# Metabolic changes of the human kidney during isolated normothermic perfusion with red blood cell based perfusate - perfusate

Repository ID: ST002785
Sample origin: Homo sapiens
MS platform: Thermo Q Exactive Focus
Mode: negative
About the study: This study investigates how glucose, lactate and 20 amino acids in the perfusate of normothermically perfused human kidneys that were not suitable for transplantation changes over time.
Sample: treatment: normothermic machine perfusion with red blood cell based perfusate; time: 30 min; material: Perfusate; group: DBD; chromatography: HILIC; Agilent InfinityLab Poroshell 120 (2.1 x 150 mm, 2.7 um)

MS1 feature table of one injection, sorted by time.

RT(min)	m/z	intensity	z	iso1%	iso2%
1.80	162.982	5.1e4	-	-	-
1.81	417.159	3.6e4	-	-	-
1.81	432.151	5.0e4	-	-	-
1.81	143.155	5.0e4	-	-	-
1.81	143.063	4.9e4	-	-	-
1.81	159.050	4.8e4	-	-	-
1.81	134.854	4.2e4	-	-	-
1.81	208.790	3.2e4	-	-	-
1.83	125.900	5.2e4	-	-	-
1.83	192.078	3.7e4	-	-	-
1.83	241.106	4.1e4	-	-	-
1.83	333.131	3.4e4	-	-	-
1.84	208.921	7.3e4	-	-	-
1.84	134.936	4.7e4	-	-	-
1.84	125.900	4.0e4	-	-	-
1.85	248.973	1.5e5	-	-	-
1.85	210.088	1.3e5	-	-	-
1.85	362.041	3.5e4	-	-	-
1.86	155.866	8.5e4	-	-	-
1.86	235.120	5.2e4	-	-	-
1.86	319.152	3.7e4	-	-	-
1.86	131.061	3.4e4	-	-	-
1.87	165.894	5.2e4	-	-	-
1.87	194.093	4.3e4	-	-	-
1.87	153.868	1.4e5	-	-	-
1.87	138.890	1.1e5	-	-	-
1.87	180.078	5.5e4	-	-	-
1.87	139.016	3.2e4	-	-	-
1.89	116.010	6.0e4	-	-	-
1.89	191.107	4.2e4	-	-	-
1.89	163.896	5.5e4	-	-	-
1.89	177.905	5.0e4	-	-	-
1.89	99.962	4.6e4	-	-	-
1.90	216.854	3.1e5	-	-	-
1.90	97.965	1.2e5	-	-	-
1.90	197.038	7.9e4	-	-	-
1.90	278.073	3.7e4	-	-	-
1.90	258.991	3.6e4	-	-	-
1.90	150.075	3.4e4	-	-	-
1.90	174.951	3.3e4	-	-	-
1.90	179.902	3.2e4	-	-	-
1.90	118.001	1.4e5	-	-	-
1.90	336.071	1.1e5	-	-	-
1.90	256.994	8.1e4	-	-	-
1.90	254.997	6.8e4	-	-	-
1.90	217.854	6.5e4	-	-	-
1.90	117.983	6.4e4	-	-	-
1.90	176.884	5.5e4	-	-	-
1.90	99.972	5.0e4	-	-	-
1.90	280.070	4.9e4	-	-	-
1.90	201.983	4.7e4	-	-	-
1.91	124.984	1.5e5	-	-	-
1.91	174.887	1.3e5	-	-	-
1.91	99.925	5.9e4	-	-	-
1.91	133.923	4.5e4	-	-	-
1.91	144.973	3.5e4	-	-	-
1.91	162.913	3.2e4	-	-	-
1.91	101.934	3.2e4	-	-	-
1.92	131.944	2.5e5	-	-	-
1.92	128.950	1.3e5	-	-	-
1.92	152.939	5.1e4	-	-	-
1.92	201.906	4.9e4	-	-	-
1.92	250.054	3.7e4	-	-	-
1.92	172.958	1.9e5	-	-	-
1.92	113.926	1.3e5	-	-	-
1.93	100.933	2.5e5	-	-	-
1.93	151.043	7.4e4	-	-	-
1.93	131.957	6.0e4	-	-	-
1.93	338.067	3.9e4	-	-	-
1.93	294.183	3.5e4	-	-	-
1.93	135.047	4.8e4	-	-	-
1.94	118.932	1.1e5	-	-	-
1.94	120.035	1.0e5	-	-	-
1.94	239.129	6.0e4	-	-	-
1.94	279.960	3.6e4	-	-	-
1.95	116.972	2.5e5	-	-	-
1.95	199.064	6.4e4	-	-	-
1.95	116.894	3.8e4	-	-	-
1.95	217.034	5.6e4	-	-	-
1.95	207.012	5.5e4	-	-	-
1.95	136.991	3.2e4	-	-	-
1.96	339.199	2.6e5	1	21	-
1.96	239.096	2.3e5	-	-	-
1.96	222.080	2.1e5	1	15	-
1.96	156.001	1.9e5	-	-	-
1.96	118.969	9.4e4	-	-	-
1.96	241.106	8.1e4	-	-	-
1.96	176.983	5.9e4	-	-	-
1.96	194.049	4.9e4	-	-	-
1.98	201.066	4.3e4	-	-	-
1.98	305.248	1.6e5	1	23	-
1.98	309.280	1.3e5	1	24	-
1.98	236.096	1.1e5	-	-	-
1.98	353.200	4.9e4	-	-	-
1.98	381.016	3.7e4	-	-	-
1.98	210.931	3.5e4	-	-	-
1.98	151.061	3.5e4	-	-	-
1.99	311.295	2.1e5	1	18	-
1.99	213.964	1.9e5	-	-	-
1.99	343.266	1.8e5	1	21	-
1.99	339.208	1.3e5	-	-	-
1.99	367.358	1.2e5	-	-	-
1.99	307.264	1.2e5	-	-	-
1.99	94.990	1.2e5	-	-	-
1.99	341.269	1.1e5	-	-	-
1.99	171.012	9.6e4	-	-	-
1.99	122.976	9.0e4	-	-	-
1.99	210.842	8.9e4	-	-	-
1.99	363.251	8.4e4	-	-	-
1.99	124.991	7.7e4	-	-	-
1.99	185.049	7.1e4	-	-	-
1.99	180.033	6.9e4	-	-	-
1.99	341.205	6.4e4	-	-	-
1.99	395.390	6.0e4	-	-	-
1.99	193.087	5.9e4	-	-	-
1.99	295.264	5.9e4	-	-	-
1.99	329.248	4.9e4	-	-	-
1.99	249.099	4.5e4	-	-	-
1.99	381.373	4.3e4	-	-	-
1.99	353.342	4.2e4	-	-	-
1.99	192.033	4.0e4	-	-	-
1.99	80.965	4.0e4	-	-	-
1.99	173.043	4.0e4	-	-	-
1.99	327.232	2.3e5	1	30	-
1.99	365.267	1.0e5	-	-	-
1.99	297.279	6.1e4	-	-	-
1.99	342.270	4.8e4	-	-	-
1.99	266.151	4.5e4	-	-	-
1.99	157.976	3.9e4	-	-	-
1.99	88.004	3.9e4	-	-	-
1.99	186.044	3.5e4	-	-	-
2.00	224.062	2.8e5	2	18	-
2.00	375.220	1.9e5	1	23	-
2.00	197.060	8.6e4	-	-	-
2.00	301.217	7.8e4	-	-	-
2.00	339.326	6.3e4	-	-	-
2.00	363.209	6.2e4	-	-	-
2.00	219.058	4.7e4	-	-	-
2.00	133.992	4.5e4	-	-	-
2.00	166.860	3.4e4	-	-	-
2.00	345.281	2.4e5	1	23	-
2.00	158.049	1.8e5	-	-	-
2.00	343.285	1.7e5	-	-	-
2.00	205.159	1.7e5	-	-	-
2.00	349.205	1.4e5	-	-	-
2.00	272.063	1.3e5	-	-	-
2.00	539.504	1.3e5	-	-	-
2.00	341.222	1.2e5	-	-	-
2.00	208.845	8.6e4	-	-	-
2.00	329.922	8.5e4	-	-	-
2.00	268.801	8.4e4	-	-	-
2.00	309.174	8.4e4	-	-	-
2.00	173.005	7.8e4	-	-	-
2.00	537.488	7.6e4	-	-	-
2.00	137.024	7.0e4	-	-	-
2.00	329.269	7.0e4	-	-	-
2.00	160.046	6.6e4	-	-	-
2.00	365.236	6.5e4	-	-	-
2.00	341.250	5.9e4	-	-	-
2.00	212.839	5.1e4	-	-	-
2.00	194.987	4.4e4	-	-	-
2.00	169.063	4.2e4	-	-	-
2.00	570.349	3.9e4	-	-	-
2.00	293.054	3.4e4	-	-	-
2.00	252.039	3.3e4	-	-	-
2.01	330.918	3.1e5	1	25	49
2.01	265.148	2.9e5	-	-	-
2.01	278.995	2.6e5	-	-	-
2.01	313.191	2.4e5	-	-	-
2.01	337.236	2.2e5	1	20	-
2.01	297.153	1.9e5	1	21	-
2.01	511.473	1.9e5	-	-	-
2.01	289.194	1.6e5	-	-	-
2.01	301.238	1.4e5	-	-	-
2.01	239.201	1.4e5	-	-	-
2.01	225.007	1.2e5	-	-	-
2.01	399.348	9.9e4	-	-	-
2.01	280.991	9.8e4	-	-	-
2.01	315.041	9.1e4	-	-	-
2.01	315.189	9.0e4	-	-	-
2.01	336.374	8.8e4	-	-	-
2.01	404.014	8.7e4	-	-	-
2.01	224.077	7.6e4	-	-	-
2.01	542.318	6.8e4	-	-	-
2.01	233.918	6.6e4	-	-	-
2.01	337.205	5.9e4	-	-	-
2.01	446.188	5.8e4	-	-	-
2.01	225.070	5.6e4	-	-	-
2.01	378.312	5.4e4	-	-	-
2.01	250.112	5.3e4	-	-	-
2.01	270.798	5.2e4	-	-	-
2.01	112.023	4.8e4	-	-	-
2.01	258.921	4.5e4	-	-	-
2.01	270.088	4.0e4	-	-	-
2.01	217.029	3.9e4	-	-	-
2.01	253.941	3.7e4	-	-	-
2.01	95.980	3.6e4	-	-	-
2.01	158.057	3.5e4	-	-	-
2.02	382.010	2.5e5	-	-	-
2.02	121.944	1.9e5	-	-	-
